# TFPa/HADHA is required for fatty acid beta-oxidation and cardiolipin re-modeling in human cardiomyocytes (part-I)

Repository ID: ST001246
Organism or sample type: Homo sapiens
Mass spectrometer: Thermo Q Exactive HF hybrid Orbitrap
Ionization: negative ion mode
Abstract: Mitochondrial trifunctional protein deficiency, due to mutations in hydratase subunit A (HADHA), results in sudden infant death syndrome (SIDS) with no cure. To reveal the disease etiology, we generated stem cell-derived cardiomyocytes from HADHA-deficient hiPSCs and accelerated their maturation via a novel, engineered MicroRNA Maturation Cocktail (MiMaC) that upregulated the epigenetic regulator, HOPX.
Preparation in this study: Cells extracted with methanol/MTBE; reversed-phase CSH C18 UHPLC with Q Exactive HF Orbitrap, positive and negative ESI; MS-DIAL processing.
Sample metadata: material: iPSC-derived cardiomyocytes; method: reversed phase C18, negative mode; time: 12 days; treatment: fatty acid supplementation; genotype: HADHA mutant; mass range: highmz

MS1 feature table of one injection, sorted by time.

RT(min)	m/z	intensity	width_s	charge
8.83	1632.9685	1.8e5	7	-
8.83	1624.9749	1.6e5	4	-
8.83	1567.9621	1.4e5	2	-
8.83	1479.2331	1.4e5	5	-
8.83	1484.4809	1.2e5	2	2
8.83	1538.9749	1.2e5	3	1
8.83	1578.9609	1.1e5	7	-
8.83	1617.9477	9.6e4	6	1
8.83	1615.9431	9.2e4	3	-
8.83	1563.9809	9.1e4	2	-
8.83	1544.9779	7.2e4	2	-
8.83	1635.9480	7.0e4	1	-
8.83	1455.2171	6.5e4	2	-
8.83	1513.9681	6.3e4	5	-
8.84	1438.9843	2.3e4	4	-
8.84	1561.9577	9.8e4	7	-
8.84	1574.9072	6.3e4	2	-
8.84	1514.9760	4.8e4	2	-
8.84	1641.9648	5.4e4	3	-
8.84	1573.9464	4.2e4	2	-
8.84	1498.4846	3.4e4	3	-
8.84	1487.4896	3.4e4	2	-
8.85	1477.7892	1.4e5	5	1
8.85	1478.2310	1.3e5	5	-
8.85	1579.9572	1.0e5	3	-
8.85	1478.8367	7.5e4	4	-
8.85	1387.9591	6.3e4	2	-
8.85	1634.9539	4.8e4	4	-
8.85	1660.9711	4.0e4	2	-
8.86	1576.9850	1.8e5	6	1
8.86	1567.9811	1.5e5	5	1
8.86	1639.9865	9.6e4	5	-
8.86	1593.9341	5.2e4	3	-
8.86	1731.9827	4.5e4	3	-
8.86	1611.9785	4.0e4	1	-
8.86	1705.9718	3.6e4	3	1
8.86	1725.9572	2.9e4	4	-
8.87	1497.4813	5.2e4	2	-
8.87	1575.9826	1.9e5	6	-
8.87	1479.1912	1.0e5	5	-
8.87	1516.9602	1.0e5	5	-
8.87	1657.9846	9.2e4	4	-
8.87	1569.9903	6.7e4	5	-
8.87	1598.9681	4.8e4	2	-
8.87	1409.9591	2.7e4	2	-
8.88	1563.9927	1.2e5	5	1
8.88	1640.9576	9.8e4	3	-
8.88	1586.9766	9.8e4	6	-
8.88	1615.9234	5.7e4	1	1
8.88	1373.9475	5.5e4	6	-
8.88	1653.9504	3.8e4	2	-
8.88	1717.9567	3.3e4	1	-
8.88	1487.9875	3.2e4	2	-
8.88	1518.9737	3.1e4	3	-
8.88	1388.9656	3.0e4	4	-
8.88	1413.9798	1.8e5	5	1
8.88	1649.9819	8.9e4	4	1
8.88	1658.9902	8.6e4	4	1
8.88	1603.9779	8.3e4	7	1
8.88	1508.0413	7.1e4	11	-
8.88	1666.9780	5.1e4	5	1
8.88	1679.9670	5.0e4	5	1
8.88	1722.9515	3.4e4	2	-
8.88	1699.9423	3.3e4	4	-
8.88	1661.9644	3.3e4	7	-
8.88	1570.9881	2.8e4	1	-
8.88	1589.8962	2.6e4	1	-
8.88	1732.9903	2.3e4	5	-
8.88	1726.9694	2.3e4	2	-
8.88	1521.9745	1.5e5	6	-
8.88	1562.9834	1.4e5	7	-
8.88	1664.0046	1.2e5	3	1
8.88	1641.9549	9.0e4	4	-
8.88	1484.0042	6.5e4	6	-
8.88	1517.9656	5.7e4	4	-
8.88	1597.9677	5.5e4	5	-
8.88	1642.9352	5.3e4	7	-
8.88	1626.0107	4.6e4	2	-
8.88	1636.9484	4.1e4	3	-
8.88	1279.9905	3.6e4	1	-
8.88	1645.9516	3.6e4	4	-
8.88	1719.9815	3.4e4	2	1
8.88	1745.9947	2.8e4	2	-
8.88	1278.9787	2.8e4	1	-
8.88	1596.9540	2.5e4	4	-
8.89	1487.0063	2.3e4	1	-
8.90	1522.9792	1.4e5	6	-
8.90	1478.1876	3.8e4	1	-
8.90	1686.9831	2.5e4	3	1
8.90	1697.9279	2.3e4	3	-
8.90	1415.9876	7.6e4	5	-
8.90	1456.9937	6.5e4	1	-
8.90	1587.9813	6.0e4	6	-
8.90	1644.9443	4.9e4	6	-
8.90	1627.0242	3.9e4	4	-
8.90	1662.9509	3.6e4	3	-
8.90	1669.9581	3.1e4	6	1
8.90	1612.9921	3.0e4	10	-
8.90	1573.9200	2.9e4	1	-
8.90	1619.9224	2.9e4	3	1
